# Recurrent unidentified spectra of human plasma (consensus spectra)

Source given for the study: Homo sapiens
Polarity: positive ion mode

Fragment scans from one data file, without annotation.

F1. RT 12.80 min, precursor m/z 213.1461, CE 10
  213.1461(9999)
  172.9563(446)
  149.9402(291)
  143.9967(291)
  172.9770(253)
  83.0214(200)
  195.1226(188)
  173.0006(159)
  125.9861(138)
  190.9875(98)
  131.9297(91)

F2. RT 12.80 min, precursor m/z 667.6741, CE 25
  667.6739(9999)
  215.1384(4197)
  101.0702(2925)
  661.6702(2695)
  662.0041(2676)
  353.1814(2154)
  246.1554(1812)
  662.3382(1575)
  324.6653(1505)
  258.1078(1443)
  371.1920(1414)
  225.1228(1343)
  84.0436(1214)
  581.2921(1186)
  197.1277(1157)
  243.1332(1145)
  129.1014(1069)
  587.2949(954)
  630.8036(885)
  389.1866(847)
  581.6255(807)
  240.1336(763)
  586.9649(687)
  580.9610(615)
  662.6720(576)
  631.3040(573)
  86.0956(558)
  242.1493(537)
  241.0813(442)
  624.6598(439)
  216.1418(401)
  325.1666(376)
  624.9938(370)
  102.0541(360)
  70.0643(359)
  500.2348(337)

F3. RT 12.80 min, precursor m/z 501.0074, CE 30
  70.0648(9999)
  86.0962(8178)
  197.1282(5302)
  129.1019(4621)
  482.2200(4423)
  215.1388(4223)
  84.0441(2934)
  183.1489(2514)
  391.8605(2373)
  353.1818(2312)
  101.0706(2237)
  60.0441(2109)
  246.1559(1964)
  324.6657(1843)
  240.1341(1797)
  482.7203(1789)
  84.0805(1616)
  225.1232(1544)
  102.0546(1363)
  392.1950(1286)
  258.1083(1222)
  446.7008(905)
  389.1871(847)
  241.0817(843)
  129.0655(780)
  483.2221(695)
  240.0977(660)
  211.1438(646)
  141.0655(635)
  325.1671(573)
  198.1318(510)
  157.0968(510)
  258.1443(500)
  405.7207(479)
  212.1026(478)
  242.1497(434)

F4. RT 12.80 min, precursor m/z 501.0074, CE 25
  391.8607(9999)
  70.0648(7563)
  86.0961(7553)
  482.2199(6869)
  392.1949(5717)
  197.1282(5424)
  215.1388(5117)
  60.0441(2800)
  482.7204(2754)
  353.1817(2654)
  129.1019(2607)
  101.0706(2053)
  324.6658(1983)
  225.1232(1965)
  84.0441(1933)
  183.1489(1788)
  405.7213(1781)
  240.1340(1465)
  246.1559(1351)
  258.1082(1176)
  483.2216(1131)
  102.0546(975)
  84.0804(749)
  406.2228(749)
  389.1872(717)
  243.1336(699)
  420.8714(672)
  392.8628(621)
  198.1317(589)
  258.1444(586)
  241.0817(579)
  325.1672(564)
  396.7163(532)
  211.1440(510)
  129.0657(487)
  354.1855(470)

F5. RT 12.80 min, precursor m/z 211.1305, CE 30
  211.1306(9999)
  70.0652(2920)
  88.9526(2859)
  56.9648(1959)
  84.9597(1835)
  134.0964(1210)
  86.0964(937)
  106.9631(853)
  98.0601(581)
  151.1117(562)
  102.9702(521)
  194.0924(506)
  114.9715(495)
  124.9736(484)
  165.0069(475)
  86.0600(449)
  146.9965(423)
  80.9478(423)
  119.0014(400)
  89.0596(377)
  114.0549(344)
  100.9910(339)
  69.0698(332)
  81.0698(303)
  183.0176(298)
  55.0542(279)
  151.0753(275)
  183.1493(268)
  120.9807(266)
  95.0854(257)
  133.0886(245)
  165.0909(241)
  160.9888(239)
  67.0542(226)
  114.0913(226)
  86.9557(222)

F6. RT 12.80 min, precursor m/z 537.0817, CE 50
  110.0714(9999)
  86.0966(9740)
  84.0810(4794)
  129.1023(4384)
  70.0653(3164)
  84.0446(2756)
  102.0551(1577)
  132.1020(1390)
  136.0758(1202)
  412.1616(945)
  141.1024(945)
  169.0973(930)
  201.1235(753)
  209.1034(740)
  88.0395(731)
  87.0999(498)
  111.0746(491)
  152.1435(484)
  181.1084(434)
  240.1342(434)
  155.1180(425)
  247.1078(424)
  384.1667(423)
  265.1184(419)
  56.0496(411)
  83.0605(395)
  60.0445(377)
  251.1504(367)
  74.0601(363)
  200.1395(348)
  284.1608(348)
  183.1128(328)
  223.1555(323)
  93.0447(308)
  267.1088(308)
  110.0964(306)

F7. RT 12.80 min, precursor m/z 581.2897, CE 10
  581.2894(9999)
  581.6235(8315)

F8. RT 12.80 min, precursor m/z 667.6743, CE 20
  667.6740(9999)
  662.0046(729)
  661.6709(658)
  246.1552(366)
  662.3377(352)
  215.1381(310)
  324.6653(229)
  101.0699(218)
  353.1813(213)
  371.1919(184)
  662.6704(144)
  587.2972(137)
  389.1866(125)
  258.1075(124)
  243.1331(124)
  586.9644(123)
  225.1227(114)
  624.6602(99)
  500.2346(88)
  197.1279(77)
  581.2927(75)
  630.8050(72)
  624.9957(64)
  84.0443(61)
  129.1021(51)

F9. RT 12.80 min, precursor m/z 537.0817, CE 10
  537.0815(9999)
  533.6801(3933)
  533.8806(3125)
  533.4796(2798)
  534.0811(1790)
  534.2810(635)
  86.0965(143)
  247.1286(89)
  132.1019(80)

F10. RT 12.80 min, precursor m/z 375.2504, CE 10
  375.2503(9999)
  334.1584(381)
  335.1659(194)
  352.8578(187)
  354.0502(179)
  352.9242(108)
  370.8685(101)
  289.9499(89)
  334.8730(79)
  353.1994(56)
  284.8899(53)

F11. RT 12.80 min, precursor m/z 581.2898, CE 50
  70.0653(9999)
  129.1023(9145)
  84.0809(7963)
  86.0966(2651)
  183.1493(1750)
  84.0446(1573)
  157.0972(1561)
  246.1561(970)
  185.0921(711)
  175.1190(671)
  207.1493(650)
  102.0551(633)
  240.1345(622)
  187.0715(599)
  171.1129(556)
  167.0816(518)
  130.1055(480)
  112.0870(456)
  115.0867(424)
  71.0686(382)
  195.0765(369)
  56.0496(346)
  139.0866(344)
  316.1141(341)
  85.0842(327)
  104.0529(308)
  255.1088(304)
  159.0765(302)
  229.1296(271)
  224.1760(267)
  280.1655(266)
  153.1023(244)
  271.1224(231)
  211.1443(224)
  60.0557(215)
  101.1074(202)

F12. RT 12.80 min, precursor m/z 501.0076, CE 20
  391.8609(9999)
  392.1951(5883)
  86.0962(3139)
  482.2199(3032)
  70.0649(2702)
  405.7214(2658)
  215.1389(2218)
  197.1283(2106)
  60.0442(1423)
  353.1818(1379)
  482.7206(1278)
  406.2230(1199)
  420.8715(1105)
  225.1233(997)
  324.6658(760)
  101.0708(710)
  421.2056(689)
  492.2526(657)
  492.0021(632)
  396.7160(612)
  392.8624(608)
  243.1338(544)
  84.0442(537)
  391.7243(518)
  483.2219(465)
  348.2080(457)
  129.1020(449)
  492.5029(411)
  397.2122(404)
  183.1490(403)
  258.1084(393)
  240.1342(347)
  102.0547(314)
  406.7245(293)
  246.1559(280)
  382.7186(267)
